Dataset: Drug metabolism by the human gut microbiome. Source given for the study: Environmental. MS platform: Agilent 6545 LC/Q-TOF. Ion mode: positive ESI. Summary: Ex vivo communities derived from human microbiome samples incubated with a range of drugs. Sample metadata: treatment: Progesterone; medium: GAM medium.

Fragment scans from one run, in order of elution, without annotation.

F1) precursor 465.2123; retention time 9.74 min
big peaks (above 50% of base peak) | 159.0892, 465.2104
mid-size peaks (15-50%) | 120.0773, 121.0651, 121.0792, 132.0834, 144.0799, 168.0796, 170.0619, 170.0813, 194.1152, 259.0798, 287.0952, 289.0895, 312.9358, 338.1535, 339.1270, 390.1686
small peaks (below 15%) | 147.0976, 184.1118, 210.1265, 217.1330, 219.1250, 228.9870, 257.0962, 272.9266, 302.1283, 350.1351

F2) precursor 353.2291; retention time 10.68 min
big peaks (above 50% of base peak) | 160.1135
mid-size peaks (15-50%) | 104.0586, 112.0739, 115.0481, 120.0405, 120.0803, 121.0630, 125.0251, 132.0794, 133.0995, 137.9752, 146.0582, 160.0798, 169.0683, 170.0830, 175.0818, 176.0145, 182.0818, 184.0059, 189.0843, 189.1384, 195.0815, 202.0142, 225.0450, 236.1212, 250.1095, 254.0554, 294.1212

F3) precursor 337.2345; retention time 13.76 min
big peaks (above 50% of base peak) | 124.0612, 135.0794
mid-size peaks (15-50%) | 105.0687, 107.0841, 109.0997, 111.9808, 119.0875, 123.0516, 125.0948, 131.0630, 132.0479, 135.1141, 139.0725, 142.0681, 144.0435, 146.1008, 148.0870, 155.0092, 175.1135, 179.1099, 179.1570, 190.0898, 207.1477, 208.0872, 209.1605, 209.1813, 252.1077, 291.0376

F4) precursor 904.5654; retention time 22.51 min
big peaks (above 50% of base peak) | 538.2522, 625.2627, 626.2667, 904.5620
mid-size peaks (15-50%) | 537.2459, 539.2597, 565.2407, 566.2474, 582.2780, 607.2516, 608.2554, 886.5531
small peaks (below 15%) | 494.2571, 503.2425, 504.2433, 521.2534, 522.2584, 540.2514, 547.2291, 548.2318, 567.2537, 581.2717, 606.2432, 624.2585, 627.2731, 800.5494, 817.5543, 887.5593
